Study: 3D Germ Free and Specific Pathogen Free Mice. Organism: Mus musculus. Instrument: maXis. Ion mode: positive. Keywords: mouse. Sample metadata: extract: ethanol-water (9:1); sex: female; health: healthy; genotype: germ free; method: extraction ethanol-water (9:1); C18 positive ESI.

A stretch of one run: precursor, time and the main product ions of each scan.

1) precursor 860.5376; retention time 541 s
[51.951, 673] [133.980, 654] [184.073, 10000] [185.076, 1782] [411.177, 635] [597.238, 682] [675.478, 881] [677.480, 2549] [678.471, 1858] [680.455, 635] [783.891, 673] [799.451, 1772] [800.465, 891] [801.464, 5073] [802.476, 1981] [803.463, 1213] [824.550, 929] [856.564, 825] [857.560, 1478] [858.525, 1848] [858.574, 1213] [860.534, 6870]

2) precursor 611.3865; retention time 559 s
[87.043, 3180] [140.068, 3794] [178.064, 2820] [184.058, 3282] [184.079, 3487] [200.134, 3180] [203.123, 4565] [204.136, 2975] [222.082, 3026] [229.134, 3385] [233.175, 2873] [258.164, 3026] [261.171, 3640] [279.282, 3333] [287.187, 2924] [310.870, 2924] [358.201, 3026] [373.227, 2873] [385.230, 2924] [480.319, 2873] [568.034, 3077] [611.390, 10000]

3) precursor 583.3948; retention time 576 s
[95.083, 953] [105.987, 1177] [113.131, 1066] [123.121, 1084] [197.079, 972] [209.181, 953] [215.103, 10000] [216.108, 1345] [233.118, 1215] [247.143, 1103] [261.149, 934] [263.131, 1140] [301.140, 1309] [369.159, 1345] [369.297, 1103] [475.283, 1121] [478.336, 1028] [509.475, 953] [515.158, 1010] [581.227, 1271] [581.275, 1103] [583.395, 972]

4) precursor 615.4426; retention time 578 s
[79.956, 855] [132.988, 775] [154.022, 895] [163.011, 914] [175.145, 775] [177.118, 1074] [235.170, 1014] [259.129, 934] [302.149, 1074] [311.298, 815] [325.238, 974] [347.258, 1193] [355.073, 1014] [444.911, 954] [499.328, 1432] [504.343, 815] [509.279, 1093] [556.007, 1074] [611.896, 1034] [613.130, 1014] [613.348, 815] [615.446, 10000]

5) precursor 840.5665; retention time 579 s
[104.113, 748] [136.054, 883] [166.956, 698] [178.119, 760] [184.074, 10000] [184.105, 772] [185.078, 1262] [192.905, 735] [249.270, 711] [323.233, 980] [329.197, 797] [399.253, 748] [402.405, 809] [425.327, 1066] [447.347, 735] [477.105, 772] [502.037, 797] [654.482, 711] [780.507, 784] [820.535, 907] [837.604, 809] [838.571, 1201]

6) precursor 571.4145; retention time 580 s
[74.965, 908] [131.076, 891] [242.296, 840] [244.849, 807] [263.045, 891] [273.828, 840] [295.107, 823] [317.179, 891] [319.260, 1126] [387.074, 823] [426.334, 823] [455.358, 874] [480.276, 773] [504.999, 756] [527.368, 891] [533.346, 840] [545.409, 975] [561.340, 857] [565.970, 908] [568.566, 740] [569.381, 1261] [571.419, 10000]

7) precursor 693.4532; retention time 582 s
[104.109, 875] [115.074, 836] [132.102, 705] [195.100, 927] [227.128, 914] [229.146, 809] [234.050, 927] [311.301, 744] [323.136, 757] [437.214, 718] [439.194, 744] [454.293, 718] [483.364, 1279] [498.435, 757] [505.347, 1527] [505.432, 875] [506.360, 1293] [551.323, 1580] [608.451, 770] [664.459, 901] [691.467, 1345] [693.455, 10000]

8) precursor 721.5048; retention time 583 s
[157.111, 896] [184.073, 2146] [215.052, 775] [268.779, 719] [361.269, 652] [456.385, 752] [495.267, 2976] [496.276, 1217] [551.325, 4182] [552.330, 2091] [553.335, 1006] [607.390, 4590] [608.391, 1869] [609.390, 786] [640.435, 686] [663.449, 3528] [664.452, 1372] [668.022, 719] [685.433, 10000] [718.553, 708] [719.483, 863] [719.518, 885]

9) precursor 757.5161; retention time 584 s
[117.091, 2312] [124.080, 1521] [157.121, 1166] [175.135, 1271] [184.074, 10000] [185.087, 1208] [186.121, 2625] [215.143, 2522] [233.177, 1687] [234.177, 1166] [283.222, 1417] [284.814, 1250] [385.269, 1250] [430.976, 1166] [474.284, 1271] [524.394, 1166] [563.357, 1229] [664.455, 1708] [701.419, 1166] [755.059, 1395] [755.472, 1459] [755.518, 1229]

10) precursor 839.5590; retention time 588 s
[82.070, 756] [86.095, 1318] [87.045, 794] [129.070, 871] [136.084, 781] [151.073, 934] [173.080, 896] [184.072, 10000] [185.073, 934] [207.998, 704] [273.191, 1024] [285.824, 743] [291.220, 704] [367.226, 692] [545.446, 820] [651.532, 781] [653.564, 743] [674.011, 756] [778.450, 743] [820.555, 768] [822.553, 1191] [839.555, 2190]

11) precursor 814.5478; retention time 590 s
[87.047, 968] [124.998, 681] [144.035, 836] [146.987, 621] [155.015, 789] [164.023, 753] [173.096, 693] [181.928, 825] [184.073, 10000] [200.119, 801] [215.111, 669] [326.224, 621] [381.265, 621] [395.240, 693] [475.196, 825] [480.005, 1003] [627.542, 621] [649.558, 633] [673.526, 2091] [751.442, 657] [771.516, 717] [773.485, 633]

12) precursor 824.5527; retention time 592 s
[104.107, 912] [163.082, 1181] [163.102, 867] [166.094, 2123] [170.865, 837] [184.073, 10000] [185.077, 1271] [196.867, 956] [213.124, 1016] [302.968, 956] [365.335, 807] [388.256, 882] [446.304, 986] [488.676, 837] [583.521, 882] [665.521, 1510] [666.525, 807] [684.520, 882] [685.483, 956] [804.553, 2346] [805.560, 1764] [820.553, 1002]

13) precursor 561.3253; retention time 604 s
[158.057, 1357] [169.125, 1185] [225.236, 1035] [229.983, 1013] [277.157, 1121] [282.266, 1164] [284.820, 1078] [287.817, 1078] [334.781, 1229] [355.242, 862] [373.307, 1099] [390.064, 1272] [515.447, 948] [535.942, 1164] [558.456, 1013] [559.048, 1185] [559.382, 4634] [559.446, 1272] [559.507, 884] [559.526, 2069] [559.805, 1250] [561.321, 10000]

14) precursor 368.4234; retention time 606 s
[70.911, 1081] [83.086, 853] [97.100, 989] [111.119, 1081] [132.986, 867] [140.955, 898] [155.062, 715] [182.892, 974] [183.182, 913] [183.212, 715] [184.168, 776] [213.118, 1066] [221.925, 807] [252.867, 776] [253.272, 715] [273.022, 837] [296.173, 746] [297.170, 1141] [324.322, 2252] [325.334, 1689] [350.317, 1370] [368.424, 10000]

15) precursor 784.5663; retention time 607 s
[117.093, 3503] [118.096, 1473] [175.134, 1986] [184.073, 10000] [186.128, 2209] [187.125, 1674] [215.151, 3372] [216.960, 1451] [233.173, 1719] [244.164, 1339] [273.178, 1295] [292.235, 1428] [313.198, 1473] [331.722, 1295] [341.243, 1339] [360.254, 1562] [400.740, 1473] [418.286, 1250] [719.332, 1295] [780.521, 1250] [780.593, 1719] [782.568, 4263]

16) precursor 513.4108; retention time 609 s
[107.965, 754] [119.085, 1019] [147.112, 740] [148.931, 740] [162.051, 950] [181.949, 894] [184.885, 1453] [209.086, 880] [228.234, 712] [229.137, 824] [256.263, 1187] [274.993, 726] [282.287, 768] [284.814, 726] [293.256, 964] [336.942, 824] [353.181, 796] [466.007, 880] [469.336, 1159] [490.814, 726] [503.280, 726] [513.412, 10000]

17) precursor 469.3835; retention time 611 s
[100.112, 1042] [184.892, 861] [195.242, 755] [239.234, 695] [244.833, 649] [312.014, 680] [316.800, 649] [323.172, 589] [336.260, 544] [371.256, 634] [389.252, 514] [390.983, 619] [410.199, 786] [413.252, 936] [413.293, 423] [425.335, 861] [429.310, 559] [457.464, 1254] [464.412, 393] [465.192, 498] [466.278, 740] [469.386, 10000]

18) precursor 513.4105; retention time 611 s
[89.007, 863] [106.075, 912] [118.126, 928] [132.052, 961] [140.960, 994] [216.919, 880] [254.247, 961] [283.271, 863] [320.071, 1189] [326.820, 798] [336.858, 1026] [355.171, 945] [371.179, 994] [381.795, 961] [382.823, 912] [385.309, 798] [406.780, 831] [411.274, 977] [412.267, 814] [432.215, 1108] [471.814, 798] [513.410, 10000]

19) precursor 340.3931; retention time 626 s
[79.055, 1099] [95.085, 861] [107.969, 1263] [123.113, 659] [135.094, 989] [195.059, 952] [284.291, 952] [288.297, 714] [295.182, 824] [296.293, 1080] [340.391, 10000]

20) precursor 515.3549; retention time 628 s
[120.094, 1318] [132.102, 1439] [135.004, 1343] [181.949, 1415] [184.895, 2566] [207.094, 1462] [210.050, 1367] [210.079, 1415] [231.034, 1462] [267.766, 1462] [283.269, 1318] [285.267, 1318] [324.904, 1271] [333.706, 1343] [336.814, 1367] [347.163, 1367] [369.255, 1223] [469.312, 1511] [471.326, 1367] [476.832, 1511] [513.403, 1895] [515.353, 10000]

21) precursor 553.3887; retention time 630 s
[87.040, 1476] [90.976, 1686] [118.094, 1311] [124.050, 1311] [133.089, 1335] [161.131, 1663] [181.116, 1476] [205.119, 1359] [216.919, 2881] [284.822, 1265] [316.843, 1545] [327.198, 1288] [352.960, 1288] [355.073, 1335] [379.037, 1218] [486.372, 1451] [504.686, 1288] [550.626, 5269] [551.366, 5342] [551.636, 2131] [551.745, 1476] [553.390, 10000]

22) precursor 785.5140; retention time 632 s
[87.043, 3651] [145.103, 2325] [146.975, 2398] [186.121, 2509] [200.120, 7493] [203.130, 4908] [206.139, 2546] [228.890, 2583] [229.135, 2583] [261.204, 2398] [284.804, 2657] [287.184, 2546] [374.251, 2878] [403.275, 2657] [417.233, 2804] [603.533, 2325] [744.450, 2509] [748.415, 2841] [782.558, 2694] [783.245, 2435] [783.526, 4280] [785.513, 10000]

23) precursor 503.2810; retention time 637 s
[80.945, 1265] [110.032, 1085] [147.093, 1044] [158.017, 964] [161.017, 1085] [164.913, 964] [168.073, 1707] [186.890, 1225] [196.865, 1104] [232.077, 964] [298.807, 1044] [337.347, 1225] [373.189, 1004] [394.127, 1326] [395.114, 1305] [399.277, 984] [411.275, 1245] [445.331, 1165] [455.252, 1366] [457.284, 1868] [501.380, 2068] [503.284, 10000]

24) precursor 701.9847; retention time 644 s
[101.094, 6929] [157.120, 10000] [160.143, 5645] [185.113, 6733] [203.142, 5347] [206.138, 9111] [229.146, 6235] [233.170, 6138] [264.180, 5942] [274.242, 5444] [304.988, 6338] [323.229, 6436] [354.249, 5742] [363.244, 5742] [475.278, 6235] [532.977, 5347] [536.411, 6138] [552.295, 5942] [661.001, 7031] [697.701, 5645] [698.440, 5444] [698.497, 5347]

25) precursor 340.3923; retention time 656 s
[76.110, 673] [85.111, 829] [112.077, 403] [119.090, 561] [121.081, 594] [123.121, 448] [153.140, 616] [176.072, 605] [184.889, 381] [187.023, 471] [219.203, 628] [222.088, 729] [233.214, 740] [272.983, 538] [274.147, 415] [282.317, 527] [295.192, 437] [296.301, 605] [297.293, 594] [301.137, 561] [307.978, 471] [340.392, 10000]

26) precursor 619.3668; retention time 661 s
[170.976, 1113] [263.132, 1012] [264.983, 1032] [313.182, 7285] [314.184, 1943] [326.016, 1154] [342.882, 1599] [347.351, 1133] [377.104, 1295] [453.294, 1012] [458.276, 1215] [471.257, 1093] [488.228, 1073] [518.855, 1559] [553.385, 2754] [553.430, 1396] [554.394, 1781] [559.497, 1073] [616.373, 1113] [616.570, 1842] [617.528, 1194] [619.366, 10000]

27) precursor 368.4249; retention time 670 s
[135.006, 746] [176.091, 906] [183.180, 673] [185.888, 759] [200.204, 392] [208.819, 441] [230.832, 294] [254.276, 526] [257.006, 477] [265.223, 551] [311.186, 453] [312.337, 416] [324.323, 3035] [325.328, 490] [326.368, 477] [327.407, 710] [366.381, 502] [368.425, 10000]

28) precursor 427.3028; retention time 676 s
[90.977, 757] [134.019, 773] [158.969, 886] [174.015, 805] [198.993, 709] [226.949, 2206] [258.107, 692] [258.823, 870] [258.960, 789] [259.101, 886] [289.967, 966] [307.048, 853] [324.324, 999] [332.933, 741] [357.160, 692] [371.170, 870] [379.207, 757] [385.223, 789] [409.189, 709] [425.292, 789] [425.350, 966] [427.304, 10000]

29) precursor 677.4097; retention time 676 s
[149.935, 1293] [172.986, 1195] [184.906, 1317] [187.031, 1366] [212.991, 1439] [215.163, 1293] [216.919, 1439] [245.076, 1317] [284.972, 1268] [363.135, 1219] [385.165, 1146] [427.913, 1586] [429.274, 1268] [430.283, 1268] [506.104, 1293] [558.918, 1244] [611.552, 1586] [631.397, 1390] [635.817, 1366] [674.477, 1366] [675.453, 3562] [677.405, 10000]

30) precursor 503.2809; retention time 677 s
[132.990, 1354] [135.969, 1026] [153.007, 1135] [176.065, 1310] [184.890, 1070] [213.159, 1092] [222.992, 1048] [235.094, 1245] [335.215, 1070] [371.152, 1245] [399.235, 1179] [406.351, 1135] [417.198, 1310] [457.272, 2227] [457.333, 1354] [458.269, 1769] [459.329, 1201] [491.453, 1855] [501.312, 1092] [501.384, 1070] [501.445, 1332] [503.284, 10000]

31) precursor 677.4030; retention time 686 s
[114.146, 1301] [124.085, 1432] [125.061, 1063] [164.925, 1279] [183.023, 1193] [198.861, 1215] [201.023, 1345] [215.157, 1215] [216.928, 1085] [226.958, 1085] [270.009, 1215] [353.805, 1150] [364.757, 1128] [421.871, 1107] [439.206, 1215] [442.869, 1237] [447.309, 1128] [468.985, 1323] [481.810, 1150] [565.383, 1128] [675.434, 1561] [677.406, 10000]

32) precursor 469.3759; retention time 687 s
[90.978, 5703] [172.976, 2803] [176.062, 10000] [184.071, 6450] [199.967, 4485] [200.139, 4019] [218.916, 4580] [232.980, 4207] [265.077, 5142] [275.178, 4485] [281.062, 5234] [284.911, 2710] [287.170, 3271] [293.174, 3179] [302.968, 4580] [305.854, 3926] [402.262, 5605] [415.263, 5142] [454.362, 3552] [466.531, 5420] [467.360, 4207] [469.376, 6914]

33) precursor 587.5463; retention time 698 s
[80.951, 1092] [82.950, 994] [90.976, 858] [117.096, 1072] [122.886, 1169] [158.963, 1150] [166.928, 858] [190.047, 877] [226.953, 1287] [304.996, 858] [309.170, 897] [339.926, 955] [349.128, 1248] [394.099, 877] [395.209, 916] [401.298, 994] [421.223, 858] [521.654, 916] [565.375, 1267] [567.471, 897] [577.669, 1443] [587.548, 10000]

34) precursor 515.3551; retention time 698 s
[85.927, 1608] [158.963, 1252] [162.048, 1064] [175.047, 1148] [176.073, 1337] [184.895, 1211] [190.898, 1357] [200.865, 1232] [203.131, 1107] [215.099, 1064] [256.253, 1566] [257.261, 1002] [275.086, 1211] [284.975, 1064] [300.159, 1148] [300.803, 1023] [313.026, 1148] [336.808, 1044] [354.164, 1190] [460.075, 1190] [469.348, 1148] [515.350, 10000]

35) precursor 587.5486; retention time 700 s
[87.044, 1343] [135.011, 1726] [162.048, 1343] [203.071, 1753] [203.976, 1616] [213.087, 2000] [218.920, 1836] [226.951, 2686] [229.134, 1425] [284.264, 1616] [284.814, 2520] [302.806, 1836] [303.956, 1370] [310.303, 1425] [311.259, 1453] [315.009, 1425] [315.871, 1479] [341.192, 1753] [394.877, 1479] [529.451, 1644] [533.332, 1398] [587.551, 10000]

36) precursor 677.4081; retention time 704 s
[97.105, 1436] [142.949, 1284] [184.897, 1411] [187.994, 1310] [206.885, 1284] [216.922, 2795] [226.880, 1360] [238.919, 1637] [270.957, 1335] [282.979, 1209] [339.871, 1234] [345.974, 1385] [365.001, 1234] [398.956, 1209] [446.330, 1763] [486.302, 1461] [546.398, 1234] [631.386, 1209] [640.406, 1260] [674.502, 1335] [674.781, 1260] [677.407, 10000]

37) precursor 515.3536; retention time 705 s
[158.965, 1300] [176.069, 3303] [208.891, 1344] [218.926, 1101] [222.950, 1035] [240.998, 1079] [243.836, 1057] [252.872, 1035] [256.271, 1190] [276.951, 1079] [281.876, 1079] [312.923, 1035] [313.134, 1101] [322.940, 1432] [336.799, 1057] [345.161, 1190] [375.912, 1146] [454.988, 1278] [458.446, 1234] [469.307, 1322] [484.978, 1322] [515.355, 10000]

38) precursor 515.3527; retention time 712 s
[82.943, 1764] [133.087, 1438] [158.966, 1160] [176.038, 1531] [180.112, 1484] [185.894, 1322] [194.028, 1764] [228.230, 1368] [251.173, 1577] [270.977, 1322] [301.072, 1438] [363.779, 1207] [390.422, 1160] [427.266, 1299] [430.977, 1368] [455.325, 1647] [467.451, 1787] [469.309, 1392] [483.466, 1461] [512.834, 1554] [513.357, 1252] [515.357, 10000]

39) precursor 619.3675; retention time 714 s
[90.980, 1600] [117.087, 1267] [117.111, 1511] [132.988, 1444] [135.006, 1222] [157.124, 1222] [161.101, 1289] [173.086, 1245] [184.887, 1489] [186.119, 1578] [193.010, 1333] [216.923, 1333] [226.955, 2111] [270.951, 1155] [282.073, 1245] [409.032, 1378] [430.292, 1378] [517.178, 1267] [538.860, 1200] [583.377, 1178] [593.140, 1555] [619.368, 10000]

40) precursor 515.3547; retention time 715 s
[87.044, 1239] [90.979, 1305] [140.974, 1065] [158.963, 1174] [176.070, 2327] [181.090, 1239] [216.925, 1478] [226.952, 1022] [252.870, 1196] [252.971, 1326] [257.280, 1565] [264.931, 1196] [273.013, 1239] [319.811, 1196] [345.180, 1130] [381.813, 1152] [396.126, 1434] [399.273, 1065] [462.080, 1044] [512.874, 1196] [513.433, 1696] [515.356, 10000]

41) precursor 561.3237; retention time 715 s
[134.018, 1605] [146.099, 1096] [158.998, 1605] [162.049, 1096] [163.001, 1076] [186.881, 1409] [218.926, 1076] [226.947, 2035] [256.019, 1135] [256.130, 1116] [272.976, 1017] [287.056, 1331] [304.826, 1076] [308.952, 1174] [378.240, 1233] [437.209, 1116] [457.270, 1233] [515.328, 1859] [554.878, 1057] [559.379, 4971] [559.521, 10000] [561.323, 7358]

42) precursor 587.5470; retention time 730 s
[135.004, 1197] [138.056, 1501] [158.965, 2515] [162.996, 1014] [181.041, 1197] [184.886, 1035] [215.049, 1116] [216.921, 1825] [221.052, 1014] [237.110, 1035] [252.959, 1177] [284.821, 1035] [299.804, 1156] [343.788, 1177] [384.961, 1055] [385.890, 1136] [387.246, 1075] [423.003, 1116] [426.296, 1318] [567.351, 1116] [581.457, 1096] [587.546, 10000]

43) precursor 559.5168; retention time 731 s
[90.976, 3721] [158.966, 1919] [160.972, 1802] [163.054, 1831] [195.017, 1541] [216.920, 2559] [218.916, 2209] [220.072, 2122] [226.886, 1715] [226.954, 1948] [240.970, 1715] [270.078, 1715] [323.158, 1628] [336.307, 1599] [353.229, 1860] [354.969, 2006] [355.092, 1744] [427.118, 1919] [471.409, 1628] [515.310, 2849] [515.337, 3169] [559.516, 10000]

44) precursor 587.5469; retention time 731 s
[107.963, 1053] [129.038, 1215] [132.990, 1053] [135.020, 1437] [162.996, 1032] [175.034, 1437] [177.073, 1295] [193.082, 931] [200.958, 1093] [216.926, 3359] [218.927, 1012] [226.964, 972] [297.105, 1437] [300.845, 1073] [312.295, 1113] [315.970, 1032] [345.243, 1377] [360.152, 1235] [430.090, 972] [505.290, 1133] [543.540, 1012] [587.550, 10000]

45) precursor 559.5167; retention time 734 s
[52.014, 1366] [118.087, 1804] [119.064, 1469] [149.013, 1830] [158.966, 2345] [202.989, 1392] [219.064, 1315] [226.953, 2705] [244.295, 1340] [252.968, 1572] [264.847, 1366] [266.957, 1366] [285.922, 1469] [294.240, 1624] [321.142, 1572] [374.206, 1443] [386.152, 1547] [457.277, 1417] [489.304, 1315] [556.518, 2705] [557.376, 1289] [559.515, 10000]

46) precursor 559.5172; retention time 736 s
[90.979, 1449] [135.006, 2589] [158.964, 2637] [162.055, 3991] [167.074, 1164] [176.077, 1188] [189.045, 1259] [190.922, 1331] [191.029, 1117] [203.133, 1188] [216.917, 2234] [226.954, 1283] [231.097, 1402] [279.003, 1449] [284.816, 1449] [288.938, 1164] [301.966, 1164] [355.141, 1402] [393.290, 1235] [423.015, 1425] [515.319, 3658] [559.519, 10000]

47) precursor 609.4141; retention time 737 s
[109.947, 1462] [176.027, 1368] [184.886, 1203] [206.887, 1132] [213.011, 1321] [219.068, 1273] [226.946, 1462] [283.258, 1321] [300.065, 1392] [307.023, 1203] [310.312, 2830] [313.110, 1226] [337.135, 1250] [348.946, 1132] [367.317, 1132] [370.142, 1179] [448.331, 1108] [524.987, 1273] [540.268, 1250] [542.136, 1203] [588.376, 1226] [609.414, 10000]

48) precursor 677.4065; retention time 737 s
[90.976, 1226] [176.062, 1394] [181.957, 1298] [182.075, 1515] [200.876, 1274] [200.963, 1515] [218.922, 1875] [252.965, 1298] [287.989, 1394] [335.123, 1346] [338.952, 1322] [339.860, 1370] [371.095, 1731] [381.005, 1538] [409.257, 1346] [528.298, 1250] [607.380, 1370] [607.571, 1346] [674.470, 1322] [675.453, 1538] [675.529, 1370] [677.403, 10000]

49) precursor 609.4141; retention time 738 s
[82.944, 920] [88.074, 862] [107.965, 776] [115.079, 848] [135.006, 704] [158.967, 920] [200.989, 1164] [209.018, 848] [216.937, 977] [270.990, 862] [298.981, 948] [303.090, 661] [310.310, 718] [341.210, 718] [355.077, 804] [370.211, 762] [372.170, 804] [399.178, 876] [443.316, 718] [489.411, 704] [543.266, 776] [609.416, 10000]

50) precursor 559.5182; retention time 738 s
[88.050, 1738] [90.974, 2479] [160.038, 1425] [160.969, 1397] [162.998, 2992] [164.005, 1767] [175.037, 1681] [196.864, 1767] [216.917, 3219] [226.953, 4588] [252.965, 1596] [255.120, 1852] [255.247, 1738] [265.964, 1482] [286.999, 1681] [288.854, 1510] [363.661, 1796] [417.356, 2138] [423.175, 1625] [515.322, 1710] [537.352, 1397] [559.516, 10000]

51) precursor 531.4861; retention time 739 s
[90.978, 1398] [134.029, 1479] [135.006, 1808] [158.963, 1370] [184.890, 1589] [193.090, 1453] [226.954, 1370] [231.103, 1233] [238.953, 1453] [243.936, 1398] [256.946, 1288] [271.147, 1479] [291.200, 1589] [316.801, 1233] [326.896, 1123] [394.024, 1343] [413.810, 1260] [478.548, 1178] [507.343, 1589] [529.379, 1178] [529.483, 1260] [531.487, 10000]

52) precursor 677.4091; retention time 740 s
[120.001, 1887] [133.000, 1150] [163.001, 1541] [184.895, 998] [237.000, 1193] [257.979, 1019] [326.774, 1107] [347.225, 1041] [369.233, 1279] [412.776, 1237] [453.900, 1259] [493.757, 1171] [508.929, 1107] [511.169, 1367] [545.182, 1367] [551.312, 1019] [610.398, 1019] [632.398, 1085] [653.446, 1301] [674.549, 1085] [675.440, 1063] [677.409, 10000]

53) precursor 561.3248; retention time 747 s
[90.976, 1764] [120.987, 1122] [141.043, 1262] [170.982, 1262] [176.064, 1262] [182.895, 1262] [226.949, 1483] [231.097, 1122] [242.848, 2164] [244.977, 1362] [298.910, 1262] [300.855, 1223] [326.990, 1283] [339.860, 1323] [371.321, 1362] [380.819, 1523] [425.136, 1323] [502.835, 1122] [515.319, 2485] [559.388, 2747] [559.521, 10000] [561.329, 5713]

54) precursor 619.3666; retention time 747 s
[87.044, 1127] [107.967, 1489] [120.991, 1006] [158.963, 1006] [175.026, 1147] [218.921, 1066] [251.088, 1589] [257.934, 1066] [280.998, 966] [323.959, 1167] [343.130, 1187] [346.006, 1267] [485.312, 1046] [531.484, 1086] [559.510, 1026] [573.366, 1449] [579.040, 1288] [582.418, 1167] [616.592, 1851] [617.422, 1086] [617.558, 986] [619.366, 10000]

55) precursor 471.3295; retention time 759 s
[107.969, 1190] [135.004, 824] [138.903, 916] [140.972, 916] [167.923, 1373] [187.031, 1075] [217.122, 938] [233.002, 1030] [241.048, 1259] [254.111, 984] [255.876, 1190] [269.983, 938] [319.805, 847] [331.021, 961] [332.973, 938] [337.132, 1510] [403.188, 1099] [413.269, 1167] [427.316, 1121] [462.205, 870] [469.326, 1099] [471.330, 10000]

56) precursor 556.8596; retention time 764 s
[87.044, 3286] [133.085, 2722] [134.109, 2441] [151.115, 3005] [157.121, 2441] [158.960, 3240] [161.022, 3052] [203.131, 2957] [216.921, 10000] [218.923, 6387] [219.975, 2583] [221.005, 2583] [226.950, 6572] [284.817, 2394] [284.901, 2957] [313.174, 2771] [427.303, 2957] [516.983, 2441] [539.326, 2676] [553.341, 3943] [554.417, 2722] [555.244, 2441]

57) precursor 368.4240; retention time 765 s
[106.949, 362] [116.993, 437] [161.133, 332] [166.160, 505] [176.066, 362] [184.946, 339] [222.061, 362] [222.873, 369] [230.146, 354] [233.925, 407] [272.152, 399] [286.743, 339] [289.787, 377] [323.061, 196] [324.325, 2510] [325.330, 633] [350.336, 362] [354.403, 181] [368.424, 10000]

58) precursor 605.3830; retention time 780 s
[173.151, 1638] [287.063, 916] [330.236, 1180] [345.150, 1591] [405.258, 916] [421.149, 1157] [518.218, 795] [537.324, 1470] [537.394, 10000] [537.476, 940] [538.209, 1108] [538.338, 2241] [538.398, 5303] [538.984, 1398] [539.387, 964] [540.383, 699] [542.706, 651] [546.640, 988] [561.378, 844] [562.961, 1060] [603.407, 4360] [603.526, 1373]

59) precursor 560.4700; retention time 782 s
[104.999, 3656] [168.075, 3731] [248.195, 4551] [262.262, 2984] [299.212, 3507] [330.829, 4178] [396.023, 2313] [422.235, 3358] [428.454, 2984] [447.346, 2238] [457.278, 7089] [457.311, 2313] [473.266, 3060] [513.369, 3209] [515.324, 10000] [515.388, 3133] [516.326, 2984] [552.137, 2611] [557.264, 2462] [557.381, 3358] [557.436, 3731] [558.442, 2387]

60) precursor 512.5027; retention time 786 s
[89.007, 2080] [100.088, 2408] [107.965, 1898] [115.019, 3577] [130.140, 1825] [143.015, 8506] [144.022, 2080] [157.124, 1898] [160.964, 2190] [161.022, 1898] [162.910, 1970] [239.027, 2117] [248.198, 2737] [283.259, 1970] [307.832, 2482] [327.194, 2482] [329.216, 2590] [330.225, 2445] [397.797, 2517] [433.033, 2300] [510.468, 1970] [512.500, 10000]

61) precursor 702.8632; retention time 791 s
[87.862, 660] [90.976, 1470] [119.138, 673] [158.964, 1096] [184.073, 822] [184.096, 884] [193.203, 685] [206.834, 673] [222.960, 772] [226.951, 10000] [227.045, 797] [227.950, 673] [232.902, 685] [294.937, 1171] [333.234, 822] [362.925, 1320] [364.918, 685] [369.321, 747] [427.838, 760] [430.917, 1345] [498.896, 959] [636.865, 772]

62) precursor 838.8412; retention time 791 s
[184.073, 4238] [226.950, 8174] [233.178, 1689] [294.941, 2576] [307.184, 1689] [354.228, 1855] [362.927, 10000] [363.933, 2327] [364.911, 1912] [400.960, 1855] [430.914, 8560] [430.975, 2050] [441.192, 1995] [476.928, 1855] [498.904, 2189] [499.018, 1772] [558.782, 1718] [566.887, 2798] [580.113, 1746] [635.902, 1938] [702.869, 1829] [770.802, 1967]

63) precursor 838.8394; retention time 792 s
[90.978, 1865] [158.964, 2510] [158.998, 1087] [184.075, 1033] [226.951, 10000] [227.952, 1047] [228.957, 1181] [294.939, 2188] [302.212, 939] [362.925, 6133] [362.990, 1289] [379.916, 899] [397.314, 926] [425.969, 872] [430.913, 8525] [431.951, 966] [438.104, 926] [498.902, 1490] [566.881, 1343] [642.179, 966] [655.496, 912] [836.520, 1047]

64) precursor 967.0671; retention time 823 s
[78.921, 682] [131.003, 878] [163.001, 773] [168.955, 760] [175.018, 917] [177.979, 773] [197.124, 695] [219.001, 786] [374.426, 708] [736.747, 944] [801.464, 760] [804.523, 839] [816.294, 1075] [830.256, 917] [852.449, 747] [868.408, 734] [889.494, 721] [891.796, 905] [922.008, 10000] [922.138, 826] [923.013, 1704] [924.000, 1219]

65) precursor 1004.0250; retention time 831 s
[83.018, 791] [210.967, 832] [309.984, 1055] [383.948, 791] [409.076, 1116] [491.928, 1116] [558.930, 1420] [763.093, 1014] [880.557, 791] [883.001, 588] [890.555, 730] [895.110, 670] [899.493, 994] [922.008, 791] [923.007, 1359] [926.255, 791] [929.707, 710] [943.993, 10000] [944.151, 1116] [944.990, 1785] [945.141, 568] [946.005, 791]

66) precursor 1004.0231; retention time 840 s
[166.061, 832] [369.882, 953] [493.826, 970] [684.570, 780] [838.093, 745] [872.924, 797] [877.016, 1005] [880.770, 607] [887.592, 589] [892.995, 710] [899.732, 901] [909.717, 832] [914.532, 728] [917.257, 693] [921.995, 797] [943.992, 10000] [944.108, 1456] [944.653, 641] [944.995, 4055] [945.967, 762] [946.969, 624] [948.114, 797]
